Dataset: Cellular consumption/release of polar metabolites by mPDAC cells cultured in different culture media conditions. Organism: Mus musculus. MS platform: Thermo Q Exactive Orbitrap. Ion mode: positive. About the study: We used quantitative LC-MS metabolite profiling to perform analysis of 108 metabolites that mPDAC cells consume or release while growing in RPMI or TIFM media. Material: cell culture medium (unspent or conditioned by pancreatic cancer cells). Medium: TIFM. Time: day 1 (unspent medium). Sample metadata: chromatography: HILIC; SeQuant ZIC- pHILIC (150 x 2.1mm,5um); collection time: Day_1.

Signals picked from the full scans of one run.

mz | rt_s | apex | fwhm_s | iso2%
340.349 | 538 | 5.1e4 | 28 | -
127.922 | 538 | 4.1e4 | 24 | -
240.087 | 538 | 3.7e4 | 11 | -
687.203 | 540 | 2.5e5 | 16 | -
205.069 | 540 | 2.5e5 | 14 | -
181.034 | 540 | 1.4e5 | 10 | -
722.978 | 540 | 9.7e4 | 7 | -
376.899 | 540 | 6.7e4 | 13 | -
240.990 | 540 | 5.5e4 | 8 | -
583.174 | 540 | 5.2e4 | 13 | -
222.060 | 540 | 4.6e4 | 8 | -
302.156 | 540 | 4.6e4 | 13 | -
201.113 | 540 | 4.2e4 | 24 | -
718.023 | 541 | 2.6e5 | 19 | -
716.026 | 541 | 2.4e5 | 18 | -
131.082 | 541 | 1.1e5 | 14 | -
302.137 | 541 | 8.5e4 | 10 | -
176.078 | 541 | 7.4e4 | 11 | -
686.200 | 541 | 5.0e4 | 14 | -
319.164 | 541 | 4.9e4 | 10 | -
280.093 | 541 | 4.7e4 | 8 | -
278.212 | 541 | 4.0e4 | 29 | -
268.015 | 541 | 3.8e4 | 12 | -
159.052 | 542 | 1.8e5 | 10 | -
722.017 | 542 | 1.5e5 | 18 | -
162.107 | 542 | 1.0e5 | 12 | -
118.091 | 542 | 5.0e4 | 22 | -
720.020 | 543 | 2.3e5 | 17 | -
284.107 | 543 | 1.2e5 | 13 | -
361.088 | 543 | 3.7e4 | 11 | -
259.114 | 544 | 3.8e5 | 12 | -
226.069 | 544 | 6.8e4 | 13 | -
246.244 | 544 | 6.6e4 | 36 | -
265.159 | 544 | 6.2e4 | 12 | -
172.111 | 544 | 4.1e4 | 10 | -
554.057 | 546 | 6.7e4 | 11 | -
313.984 | 546 | 5.9e4 | 11 | -
497.061 | 546 | 5.0e4 | 13 | -
130.050 | 547 | 1.4e5 | 15 | -
721.056 | 547 | 1.1e5 | 12 | -
872.077 | 547 | 8.6e4 | 10 | -
177.044 | 547 | 6.7e4 | 8 | -
179.041 | 547 | 6.4e4 | 10 | -
871.079 | 547 | 6.1e4 | 10 | -
605.064 | 547 | 5.4e4 | 12 | -
501.055 | 547 | 4.9e4 | 10 | -
550.065 | 547 | 4.1e4 | 8 | -
717.062 | 548 | 7.4e5 | 14 | 43
709.074 | 548 | 7.1e5 | 13 | -
707.077 | 548 | 1.8e5 | 13 | -
873.076 | 548 | 1.0e5 | 10 | -
874.074 | 548 | 1.0e5 | 10 | 61
340.048 | 548 | 9.0e4 | 12 | -
79.229 | 548 | 7.0e4 | 12 | -
162.107 | 548 | 7.0e4 | 6 | -
552.061 | 548 | 6.8e4 | 7 | -
336.054 | 548 | 6.0e4 | 12 | -
79.007 | 548 | 5.3e4 | 12 | -
79.451 | 548 | 5.0e4 | 10 | -
285.048 | 548 | 4.5e4 | 11 | -
353.234 | 549 | 1.5e5 | 14 | -
338.051 | 549 | 1.4e5 | 12 | -
446.054 | 549 | 7.3e4 | 11 | -
553.061 | 549 | 6.1e4 | 10 | -
607.062 | 549 | 5.5e4 | 10 | -
448.051 | 549 | 4.7e4 | 7 | -
342.045 | 549 | 4.6e4 | 12 | -
198.011 | 550 | 6.4e4 | 14 | -
182.034 | 550 | 5.2e4 | 17 | -
499.057 | 552 | 6.5e4 | 12 | -
171.077 | 553 | 5.7e4 | 15 | -
136.079 | 554 | 5.7e5 | 5 | -
116.071 | 554 | 3.5e5 | 13 | -
301.075 | 554 | 2.8e5 | 11 | -
247.141 | 554 | 2.0e5 | 9 | -
135.067 | 554 | 1.5e5 | 13 | -
714.029 | 554 | 1.4e5 | 8 | -
308.092 | 554 | 1.4e5 | 6 | -
89.071 | 554 | 8.0e4 | 8 | -
153.078 | 554 | 6.8e4 | 8 | -
138.050 | 554 | 5.5e4 | 6 | -
119.072 | 555 | 9.5e5 | 8 | -
234.078 | 555 | 9.3e5 | 8 | -
244.080 | 555 | 8.7e5 | 8 | -
131.091 | 555 | 8.0e5 | 9 | -
307.027 | 555 | 6.0e5 | 12 | -
227.125 | 555 | 5.5e5 | 7 | -
254.116 | 555 | 3.8e5 | 8 | -
171.070 | 555 | 3.0e5 | 8 | -
236.105 | 555 | 2.7e5 | 6 | -
285.169 | 555 | 2.7e5 | 7 | -
280.166 | 555 | 2.2e5 | 9 | -
209.073 | 555 | 2.0e5 | 7 | -
220.119 | 555 | 1.9e5 | 12 | -
271.142 | 555 | 1.9e5 | 6 | -
306.031 | 555 | 1.7e5 | 7 | -
310.311 | 555 | 1.7e5 | 8 | -
136.043 | 555 | 1.2e5 | 5 | -
226.108 | 555 | 1.2e5 | 5 | -
178.109 | 555 | 9.5e4 | 6 | -
80.948 | 555 | 9.2e4 | 8 | -
189.124 | 555 | 8.4e4 | 6 | -
279.160 | 555 | 7.4e4 | 5 | -
261.139 | 555 | 6.8e4 | 5 | -
164.030 | 556 | 4.7e5 | 8 | -
339.346 | 556 | 4.1e5 | 11 | -
105.074 | 556 | 3.2e5 | 11 | -
149.115 | 556 | 2.8e5 | 7 | -
261.122 | 556 | 2.3e5 | 6 | -
383.117 | 556 | 1.6e5 | 6 | -
193.095 | 556 | 1.0e5 | 5 | -
195.089 | 556 | 9.8e4 | 7 | -
330.170 | 556 | 6.2e4 | 8 | -
147.115 | 557 | 8.3e5 | 9 | -
105.043 | 557 | 6.9e5 | 13 | -
136.079 | 557 | 5.0e5 | 5 | -
315.159 | 557 | 1.9e5 | 6 | -
198.043 | 557 | 1.7e5 | 6 | -
386.148 | 559 | 3.8e5 | 6 | -
164.102 | 559 | 2.3e5 | 5 | -
116.071 | 560 | 4.8e5 | 6 | -
163.094 | 561 | 6.9e5 | 7 | -
391.103 | 561 | 4.6e5 | 8 | -
130.160 | 564 | 9.7e5 | 22 | -
72.400 | 569 | 9.2e5 | 11 | -
74.097 | 570 | 8.2e5 | 8 | -
71.804 | 572 | 1.1e6 | 11 | -
81.562 | 572 | 9.5e5 | 21 | -
73.918 | 572 | 9.0e5 | 11 | -
94.340 | 573 | 1.0e6 | 11 | -
80.151 | 574 | 1.0e6 | 16 | -
72.699 | 575 | 1.0e6 | 14 | -
85.261 | 575 | 8.8e5 | 25 | -
74.214 | 579 | 1.0e6 | 7 | -
586.867 | 579 | 9.4e5 | 8 | -
102.889 | 582 | 7.6e5 | 13 | -
224.270 | 586 | 7.2e5 | 8 | -
104.427 | 586 | 4.6e5 | 13 | -
130.160 | 587 | 1.0e6 | 39 | -
358.104 | 588 | 8.8e5 | 14 | -
85.200 | 588 | 5.4e5 | 12 | -
158.611 | 588 | 4.3e5 | 12 | -
98.817 | 588 | 4.1e5 | 7 | -
147.103 | 589 | 9.3e5 | 9 | -
119.261 | 590 | 9.9e5 | 15 | -
75.486 | 590 | 3.5e5 | 15 | -
298.163 | 592 | 1.0e6 | 6 | -
102.055 | 592 | 7.5e5 | 9 | -
358.165 | 592 | 6.1e5 | 11 | -
315.199 | 592 | 6.0e5 | 13 | -
437.022 | 592 | 5.0e5 | 8 | -
98.797 | 592 | 4.2e5 | 12 | -
350.414 | 593 | 6.5e5 | 16 | -
120.102 | 593 | 5.4e5 | 58 | -
411.560 | 593 | 4.4e5 | 14 | -
125.920 | 593 | 4.3e5 | 8 | -
147.090 | 594 | 9.1e5 | 19 | -
164.785 | 594 | 5.4e5 | 8 | -
294.449 | 594 | 4.6e5 | 15 | -
85.261 | 594 | 4.0e5 | 9 | -
132.037 | 595 | 7.6e5 | 7 | -
147.030 | 595 | 7.2e5 | 11 | -
131.022 | 595 | 6.9e5 | 12 | -
151.110 | 595 | 6.2e5 | 11 | -
207.125 | 595 | 5.4e5 | 32 | -
128.011 | 595 | 4.2e5 | 6 | -
111.505 | 595 | 3.4e5 | 9 | -
74.203 | 595 | 3.0e5 | 7 | -
78.100 | 595 | 2.6e5 | 13 | -
147.067 | 596 | 1.0e6 | 15 | -
553.853 | 596 | 7.2e5 | 7 | -
335.044 | 596 | 6.6e5 | 7 | -
105.085 | 596 | 6.3e5 | 11 | -
271.385 | 596 | 3.2e5 | 8 | -
74.097 | 597 | 7.7e5 | 25 | -
130.036 | 597 | 6.7e5 | 12 | -
130.065 | 597 | 6.2e5 | 9 | -
424.049 | 597 | 5.9e5 | 6 | -
159.443 | 597 | 5.0e5 | 7 | -
129.076 | 599 | 8.2e5 | 16 | -
376.052 | 599 | 5.4e5 | 12 | -
393.078 | 599 | 2.8e5 | 7 | -
72.699 | 599 | 2.2e5 | 11 | -
106.087 | 600 | 4.4e5 | 13 | -
159.561 | 600 | 4.2e5 | 17 | -
162.562 | 600 | 3.1e5 | 11 | -
127.087 | 600 | 2.8e5 | 24 | -
181.128 | 601 | 2.3e5 | 8 | -
355.369 | 602 | 3.5e5 | 22 | -
343.098 | 602 | 3.4e5 | 7 | -
131.082 | 602 | 2.8e5 | 13 | -
130.107 | 603 | 4.7e5 | 27 | -
776.081 | 603 | 2.9e5 | 9 | -
283.123 | 603 | 2.8e5 | 9 | -
199.181 | 603 | 1.9e5 | 17 | -
459.187 | 604 | 6.3e5 | 11 | -
164.121 | 604 | 3.3e5 | 7 | -
186.107 | 604 | 3.1e5 | 13 | -
179.084 | 604 | 3.1e5 | 8 | -
180.160 | 604 | 2.8e5 | 12 | -
132.013 | 604 | 2.6e5 | 7 | -
284.107 | 604 | 1.8e5 | 11 | -
586.868 | 604 | 1.5e5 | 9 | -
172.097 | 606 | 5.4e5 | 12 | -
172.117 | 606 | 5.2e5 | 38 | -
219.077 | 606 | 4.0e5 | 8 | -
432.239 | 606 | 3.1e5 | 20 | -
106.000 | 606 | 1.6e5 | 9 | -
199.108 | 606 | 1.6e5 | 11 | -
146.082 | 607 | 7.4e5 | 60 | -
132.118 | 607 | 3.2e5 | 6 | -
130.087 | 607 | 2.6e5 | 11 | -
148.004 | 608 | 8.3e5 | 24 | -
162.076 | 608 | 3.6e5 | 18 | -
398.034 | 608 | 3.3e5 | 12 | -
74.060 | 608 | 2.5e5 | 13 | -
172.061 | 608 | 2.2e5 | 8 | -
273.019 | 608 | 1.3e5 | 8 | -
98.072 | 608 | 1.2e5 | 11 | -
204.124 | 609 | 4.5e5 | 19 | -
105.068 | 609 | 3.3e5 | 6 | -
107.081 | 609 | 2.6e5 | 9 | -
164.067 | 609 | 2.2e5 | 15 | -
295.001 | 609 | 1.8e5 | 8 | -
168.097 | 609 | 1.8e5 | 9 | -
342.203 | 609 | 1.6e5 | 6 | -
132.093 | 610 | 4.6e5 | 8 | -
90.074 | 610 | 2.8e5 | 14 | -
193.134 | 610 | 1.9e5 | 9 | -
245.136 | 610 | 1.0e5 | 8 | -
128.071 | 612 | 9.1e5 | 14 | -
274.275 | 612 | 3.0e5 | 8 | -
151.008 | 612 | 2.6e5 | 13 | -
668.180 | 612 | 2.4e5 | 8 | -
145.098 | 612 | 2.1e5 | 8 | -
173.121 | 612 | 2.1e5 | 7 | -
286.153 | 612 | 1.9e5 | 9 | -
139.018 | 612 | 1.6e5 | 6 | -
261.059 | 612 | 1.5e5 | 8 | -
189.031 | 612 | 1.4e5 | 6 | -
115.991 | 612 | 1.1e5 | 11 | -
211.013 | 612 | 9.3e4 | 6 | -
104.075 | 613 | 7.9e5 | 12 | -
155.043 | 613 | 5.2e5 | 17 | -
105.043 | 613 | 5.1e5 | 14 | -
169.986 | 613 | 4.8e5 | 12 | -
228.118 | 613 | 2.2e5 | 12 | -
104.082 | 613 | 2.1e5 | 8 | -
186.088 | 613 | 1.9e5 | 12 | -
391.285 | 613 | 1.5e5 | 11 | -
112.087 | 613 | 1.3e5 | 12 | -
143.082 | 613 | 1.3e5 | 6 | -
244.191 | 613 | 1.1e5 | 7 | -
151.090 | 614 | 6.9e5 | 7 | -
219.098 | 614 | 4.1e5 | 13 | -
210.138 | 614 | 3.9e5 | 8 | -
105.068 | 614 | 3.6e5 | 6 | -
104.076 | 614 | 3.4e5 | 11 | -
174.076 | 614 | 3.1e5 | 18 | -
203.053 | 614 | 2.4e5 | 4 | -
277.200 | 614 | 1.7e5 | 12 | -
82.065 | 614 | 1.1e5 | 8 | -
209.135 | 615 | 3.0e5 | 11 | -
158.155 | 615 | 2.9e5 | 20 | -
203.184 | 615 | 2.8e5 | 20 | -
283.209 | 615 | 1.9e5 | 12 | -
365.106 | 615 | 1.8e5 | 7 | -
158.081 | 615 | 1.5e5 | 5 | -
115.088 | 615 | 1.4e5 | 6 | -
206.243 | 615 | 1.1e5 | 11 | -
246.244 | 615 | 1.1e5 | 5 | -
116.071 | 616 | 1.6e5 | 11 | -
315.159 | 618 | 6.3e5 | 19 | -
318.125 | 618 | 4.5e5 | 9 | -
185.093 | 618 | 1.9e5 | 15 | -
98.984 | 619 | 6.1e5 | 5 | -
221.081 | 619 | 4.9e5 | 12 | -
121.901 | 619 | 1.8e5 | 13 | -
340.029 | 620 | 6.1e5 | 26 | -
150.087 | 620 | 3.4e5 | 12 | -
335.041 | 620 | 3.2e5 | 7 | -
159.499 | 621 | 1.0e6 | 13 | -
637.998 | 621 | 6.9e5 | 8 | -
213.095 | 621 | 2.3e5 | 8 | -
301.128 | 622 | 1.0e6 | 11 | -
427.107 | 622 | 8.1e5 | 7 | -
166.027 | 622 | 6.6e5 | 13 | -
159.442 | 622 | 6.5e5 | 14 | -
141.114 | 622 | 6.2e5 | 35 | -
86.096 | 622 | 6.0e5 | 8 | -
250.890 | 622 | 4.4e5 | 14 | -
331.071 | 622 | 4.0e5 | 12 | -
264.962 | 622 | 3.8e5 | 11 | -
89.217 | 622 | 3.4e5 | 14 | -
113.241 | 622 | 3.3e5 | 18 | -
320.609 | 622 | 3.1e5 | 8 | -
103.912 | 622 | 2.9e5 | 11 | -
72.399 | 622 | 2.9e5 | 15 | -
263.050 | 623 | 6.8e5 | 14 | -
294.446 | 623 | 6.3e5 | 12 | -
523.462 | 623 | 5.4e5 | 15 | -
192.273 | 623 | 4.5e5 | 15 | -
469.809 | 623 | 4.5e5 | 15 | -
245.196 | 623 | 4.1e5 | 13 | -
162.562 | 623 | 4.1e5 | 14 | -
125.071 | 623 | 4.0e5 | 22 | -
109.809 | 623 | 3.7e5 | 13 | -
221.040 | 623 | 3.6e5 | 15 | -
109.254 | 623 | 3.5e5 | 14 | -
99.431 | 623 | 3.4e5 | 16 | -
107.608 | 623 | 3.2e5 | 18 | -
140.854 | 623 | 3.2e5 | 15 | -
541.364 | 623 | 2.7e5 | 8 | -
85.202 | 623 | 2.4e5 | 11 | -
86.420 | 623 | 2.4e5 | 6 | -
88.058 | 625 | 9.3e5 | 8 | -
359.149 | 625 | 8.0e5 | 14 | -
865.314 | 625 | 7.5e5 | 18 | -
159.559 | 625 | 6.2e5 | 7 | -
188.444 | 625 | 5.7e5 | 7 | -
662.514 | 625 | 5.6e5 | 16 | -
148.043 | 625 | 5.2e5 | 13 | -
92.482 | 625 | 4.7e5 | 15 | -
586.863 | 625 | 4.4e5 | 13 | -
158.611 | 625 | 4.3e5 | 14 | -
256.783 | 625 | 4.1e5 | 16 | -
115.618 | 625 | 4.1e5 | 14 | -
211.764 | 625 | 3.9e5 | 13 | -
168.776 | 625 | 3.8e5 | 16 | -
85.205 | 625 | 3.8e5 | 7 | -
119.059 | 625 | 3.7e5 | 12 | -
169.134 | 625 | 3.6e5 | 12 | -
152.945 | 625 | 3.6e5 | 13 | -
136.105 | 625 | 3.4e5 | 15 | -
301.951 | 625 | 3.4e5 | 13 | -
149.338 | 625 | 3.4e5 | 16 | -
97.534 | 625 | 3.2e5 | 8 | -
130.864 | 625 | 3.1e5 | 13 | -
119.963 | 625 | 2.9e5 | 19 | -
94.340 | 625 | 2.8e5 | 12 | -
98.817 | 625 | 2.7e5 | 14 | -
119.329 | 625 | 2.7e5 | 19 | -
150.226 | 625 | 2.7e5 | 12 | -
85.261 | 625 | 2.7e5 | 12 | -
90.042 | 625 | 2.7e5 | 15 | -
93.019 | 625 | 2.5e5 | 16 | -
75.486 | 625 | 2.2e5 | 18 | -
106.069 | 626 | 9.6e5 | 12 | -
124.087 | 626 | 8.3e5 | 53 | -
353.109 | 626 | 7.6e5 | 13 | -
176.056 | 626 | 5.0e5 | 13 | -
350.418 | 626 | 5.0e5 | 16 | -
384.583 | 626 | 4.5e5 | 6 | -
411.558 | 626 | 4.2e5 | 12 | -
144.157 | 626 | 4.2e5 | 13 | -
216.328 | 626 | 4.1e5 | 18 | -
232.649 | 626 | 4.1e5 | 14 | -
164.093 | 626 | 3.9e5 | 15 | -
155.740 | 626 | 3.9e5 | 8 | -
173.117 | 626 | 3.8e5 | 15 | -
71.073 | 626 | 3.7e5 | 7 | -
70.065 | 626 | 3.7e5 | 8 | -
74.852 | 626 | 3.6e5 | 15 | -
108.151 | 626 | 3.5e5 | 15 | -
197.556 | 626 | 3.4e5 | 18 | -
79.115 | 626 | 3.4e5 | 8 | -
237.908 | 626 | 3.4e5 | 16 | -
102.889 | 626 | 3.3e5 | 8 | -
101.035 | 626 | 3.2e5 | 15 | -
146.713 | 626 | 3.2e5 | 18 | -
98.002 | 626 | 3.1e5 | 14 | -
80.974 | 626 | 2.8e5 | 9 | -
82.646 | 626 | 2.6e5 | 15 | -
125.920 | 626 | 2.6e5 | 20 | -
74.226 | 626 | 2.5e5 | 16 | -
149.058 | 627 | 8.9e5 | 14 | -
365.190 | 627 | 7.5e5 | 9 | -
553.803 | 627 | 5.5e5 | 6 | -
364.166 | 627 | 4.5e5 | 14 | -
154.075 | 627 | 4.3e5 | 13 | -
287.219 | 627 | 4.2e5 | 14 | -
312.403 | 627 | 4.0e5 | 7 | -
104.427 | 627 | 3.8e5 | 14 | -
131.034 | 627 | 3.7e5 | 13 | -
586.854 | 627 | 3.5e5 | 11 | -
128.710 | 627 | 3.4e5 | 14 | -
81.563 | 627 | 3.4e5 | 15 | -
73.611 | 627 | 3.3e5 | 9 | -
91.725 | 627 | 3.2e5 | 11 | -
608.139 | 627 | 3.0e5 | 11 | -
129.066 | 627 | 3.0e5 | 9 | -
78.099 | 627 | 2.8e5 | 16 | -
87.603 | 627 | 2.5e5 | 18 | -
184.141 | 628 | 5.9e5 | 9 | -
271.362 | 628 | 5.3e5 | 13 | -
264.965 | 628 | 2.6e5 | 8 | -
117.451 | 628 | 2.5e5 | 11 | -
113.071 | 629 | 8.3e5 | 18 | -
341.048 | 629 | 4.8e5 | 13 | -
294.448 | 629 | 4.1e5 | 8 | -
